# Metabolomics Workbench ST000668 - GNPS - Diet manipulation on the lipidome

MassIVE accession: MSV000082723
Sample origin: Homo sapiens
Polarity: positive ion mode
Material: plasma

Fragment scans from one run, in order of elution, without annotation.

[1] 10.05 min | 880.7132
ions = [(149.1313, 2), (184.0723, 3), (197.0801, 30), (507.4390, 10), (509.4557, 29), (521.4549, 7), (533.4564, 9), (535.4718, 12), (547.4716, 28), (549.4857, 5), (561.4870, 25), (563.5026, 6), (575.5019, 5), (589.5156, 3), (806.5679, 4), (806.7224, 100), (863.6877, 18), (880.7173, 96)]

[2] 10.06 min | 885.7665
ions = [(59.0623, 9), (561.4858, 16), (563.4979, 3), (585.4857, 8), (587.5014, 6), (588.5060, 2), (589.5189, 2), (597.4843, 4), (623.5002, 5), (864.8133, 4), (865.7222, 9), (868.7438, 2), (880.7160, 5), (882.7504, 100), (885.7625, 87)]

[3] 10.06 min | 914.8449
ions = [(88.1129, 16), (339.2883, 2), (599.4993, 2), (601.5162, 9), (603.5327, 100), (615.4964, 5), (882.7503, 17), (885.6671, 5), (885.7610, 36), (897.7498, 17)]

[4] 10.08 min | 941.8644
ions = [(88.1129, 100), (89.1154, 10), (599.4997, 3), (601.5173, 3), (603.5334, 3), (627.5327, 3), (629.5477, 12), (630.5507, 7), (903.7347, 3), (920.7682, 27), (924.7679, 3)]

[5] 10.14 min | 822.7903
ions = [(521.4545, 35), (522.4582, 70), (523.4627, 86), (524.4728, 29), (525.4767, 28), (547.4696, 27), (548.4737, 60), (549.4789, 100), (550.4889, 49), (551.4926, 54), (575.5005, 23), (576.5047, 49), (577.5087, 78), (578.5195, 13), (579.5230, 18), (604.5353, 7), (605.5391, 11), (805.7142, 9)]

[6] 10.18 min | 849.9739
ions = [(547.4703, 36), (548.4749, 25), (549.4829, 100), (550.4878, 73), (551.4946, 72), (552.4980, 53), (573.4860, 33), (574.4911, 20), (575.4980, 85), (576.5014, 58), (577.5104, 48), (578.5133, 39), (601.5167, 31), (602.5228, 15), (603.5266, 38), (604.5295, 36), (832.7379, 23), (847.0433, 4)]

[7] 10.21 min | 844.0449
ions = [(184.0725, 11), (481.4251, 4), (495.4377, 9), (509.4552, 55), (523.4695, 43), (537.4847, 47), (551.5037, 6), (565.5209, 4), (782.5667, 32), (782.7204, 100), (783.5673, 2)]

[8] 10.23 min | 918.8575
ions = [(88.1128, 10), (102.1277, 2), (577.5119, 3), (587.5042, 4), (589.5200, 2), (599.4995, 3), (601.5167, 6), (603.5324, 10), (605.5494, 8), (866.8283, 2), (867.7370, 3), (884.7657, 28), (916.8319, 100)]

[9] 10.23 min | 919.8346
ions = [(88.1131, 3), (563.5029, 3), (577.5122, 3), (587.5001, 4), (589.5227, 3), (599.5085, 3), (601.5164, 6), (603.5321, 9), (605.5460, 8), (606.5512, 2), (607.5512, 2), (867.7449, 3), (884.7701, 24), (916.8281, 100), (919.8401, 14)]

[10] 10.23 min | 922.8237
ions = [(203.1787, 4), (269.2260, 4), (287.2366, 6), (313.2561, 5), (337.2734, 6), (339.2890, 7), (575.5023, 30), (599.5023, 7), (601.5172, 100), (603.5327, 12), (623.5028, 37), (625.5180, 52), (649.5185, 27), (651.5318, 4), (887.7449, 4), (905.7585, 53), (916.8276, 6), (919.8287, 6)]

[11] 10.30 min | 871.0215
ions = [(523.4727, 5), (535.4707, 37), (537.4872, 57), (547.4698, 10), (549.4866, 30), (551.5027, 7), (561.4860, 61), (563.5026, 29), (571.4681, 4), (573.4873, 7), (575.5020, 71), (577.5164, 8), (589.5162, 13), (597.4868, 9), (599.5021, 6), (603.5336, 7), (834.7531, 100), (853.7222, 8)]

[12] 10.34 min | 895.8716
ions = [(88.1122, 4), (263.2355, 2), (339.2886, 2), (561.4858, 79), (563.5019, 100), (565.5153, 4), (573.4861, 11), (575.5005, 40), (577.5150, 5), (587.5009, 43), (589.5146, 17), (601.5164, 75), (603.5312, 8), (843.7440, 8), (860.7658, 77)]

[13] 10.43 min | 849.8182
ions = [(313.2726, 2), (547.4695, 2), (548.4734, 3), (549.4855, 68), (550.4888, 73), (551.5007, 44), (552.5046, 52), (575.5006, 100), (576.5039, 100), (577.5167, 33), (578.5200, 44), (603.5330, 13), (604.5370, 23), (832.7452, 7), (847.0474, 4)]

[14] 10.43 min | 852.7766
ions = [(548.4731, 3), (549.4863, 30), (550.4897, 55), (551.4998, 21), (552.5041, 39), (575.5012, 45), (576.5058, 100), (577.5157, 18), (578.5187, 34), (579.5157, 3), (603.5331, 6), (604.5348, 16), (849.7673, 22), (852.7797, 20)]

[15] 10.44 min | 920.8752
ions = [(575.5006, 14), (577.5106, 22), (578.5134, 21), (579.5167, 20), (580.5266, 15), (590.5180, 9), (601.5173, 21), (602.5203, 10), (603.5255, 15), (604.5244, 17), (605.5312, 12), (613.8892, 8), (614.8925, 26), (615.8937, 36), (616.8987, 13), (878.7968, 100), (879.7395, 22), (889.7972, 68)]

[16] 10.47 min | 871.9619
ions = [(184.0717, 6), (239.2363, 2), (369.3504, 81), (509.4561, 9), (523.4697, 16), (537.4861, 95), (551.5009, 39), (565.5187, 21), (671.5723, 2), (688.6001, 20), (810.5959, 20), (810.7508, 100)]

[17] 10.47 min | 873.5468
ions = [(369.3497, 54), (523.4709, 16), (537.4852, 92), (551.5007, 58), (552.5067, 27), (565.5170, 15), (574.4880, 12), (575.5022, 54), (576.5052, 35), (577.5161, 31), (578.5198, 12), (599.5005, 22), (600.5046, 34), (601.5178, 30), (688.6023, 21), (810.5966, 24), (810.7522, 100), (856.7417, 20)]

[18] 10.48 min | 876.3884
ions = [(263.2361, 3), (265.2508, 2), (575.5020, 43), (576.5049, 100), (577.5107, 92), (578.5198, 86), (579.5239, 49), (601.5181, 34), (602.5206, 100), (603.5250, 70), (604.5366, 12), (605.5391, 8), (841.7522, 2), (858.7613, 7), (859.7643, 16), (873.7723, 5), (873.9810, 3), (874.7814, 2)]

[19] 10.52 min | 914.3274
ions = [(265.2517, 3), (339.2883, 3), (575.4998, 4), (577.5154, 14), (599.5006, 13), (601.5167, 88), (603.5320, 61), (605.5461, 3), (609.8646, 24), (610.8716, 29), (611.8782, 20), (612.8830, 11), (613.8900, 5), (615.5319, 2), (627.5317, 16), (883.7714, 8), (900.7984, 5), (914.3265, 100)]

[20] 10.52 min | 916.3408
ions = [(601.5168, 1), (609.8647, 3), (610.8717, 6), (611.8782, 40), (612.8849, 34), (613.8897, 12), (614.8927, 1), (914.3257, 10), (914.8112, 2), (916.3378, 100)]

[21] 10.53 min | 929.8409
ions = [(603.5251, 3), (604.5324, 4), (605.5376, 4), (606.5400, 3), (610.8712, 5), (611.8774, 62), (612.8850, 58), (613.8881, 21), (614.8945, 2), (628.5364, 5), (629.5397, 10), (630.5446, 11), (631.5574, 4), (632.5599, 4), (912.7991, 10), (916.3381, 100), (916.8154, 9)]

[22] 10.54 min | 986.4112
ions = [(88.1122, 3), (929.7563, 5), (929.8264, 13), (941.8267, 14), (970.8757, 100), (986.4202, 15)]

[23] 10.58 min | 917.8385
ions = [(59.0624, 6), (563.5024, 26), (565.5173, 5), (575.5016, 6), (577.5175, 8), (589.5176, 14), (591.5328, 3), (603.5329, 10), (612.8848, 20), (613.8916, 100), (614.8947, 8), (862.7841, 35), (917.8275, 99)]

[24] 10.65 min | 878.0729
ions = [(239.2366, 2), (265.2523, 6), (266.2558, 3), (339.2887, 2), (575.5015, 15), (576.5048, 24), (577.5142, 100), (578.5176, 90), (579.5265, 27), (580.0938, 4), (580.5331, 19), (602.6043, 2), (603.5302, 81), (604.5342, 92), (605.5450, 14), (606.5471, 6), (860.7751, 16), (874.9915, 6)]

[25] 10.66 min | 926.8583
ions = [(203.1790, 6), (269.2260, 6), (287.2370, 11), (339.2890, 7), (341.3053, 6), (577.5182, 22), (578.5217, 9), (579.5298, 4), (603.5331, 18), (604.5366, 7), (605.5501, 100), (625.5182, 33), (627.5339, 54), (629.5494, 6), (653.5496, 18), (909.7891, 35), (920.8599, 26), (923.8452, 4)]

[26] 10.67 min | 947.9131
ions = [(88.1133, 59), (89.1161, 6), (339.2887, 3), (577.5179, 7), (603.5315, 7), (605.5469, 34), (625.5172, 11), (627.5322, 20), (629.5457, 2), (653.5468, 7), (909.7880, 11), (926.8145, 100)]

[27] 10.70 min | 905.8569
ions = [(265.2516, 3), (575.5016, 5), (576.5035, 4), (577.5148, 6), (601.5170, 28), (602.5178, 4), (603.5319, 100), (604.5343, 25), (605.5436, 65), (606.5443, 33), (607.5555, 8), (608.5609, 8), (629.5475, 8), (631.5580, 3), (632.5638, 4), (885.7864, 3), (888.7951, 4), (902.8120, 11)]

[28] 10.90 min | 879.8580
ions = [(551.4987, 2), (552.5047, 2), (577.5172, 82), (578.5208, 88), (579.5323, 80), (580.5356, 84), (605.5486, 82), (606.5522, 100), (862.7922, 3), (876.9942, 4)]

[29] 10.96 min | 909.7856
ions = [(579.5335, 44), (580.5365, 3), (581.5369, 8), (582.5406, 11), (583.5464, 6), (627.5288, 1), (866.8159, 1), (870.8271, 22), (871.7709, 6), (906.8779, 1), (909.7892, 100)]

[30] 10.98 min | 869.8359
ions = [(147.1163, 3), (161.1320, 4), (175.1474, 2), (215.1785, 2), (243.2106, 3), (259.2417, 3), (287.2727, 2), (369.3517, 97), (579.5353, 4), (580.5366, 23), (581.5402, 43), (582.5437, 32), (668.6345, 12), (869.8270, 100)]
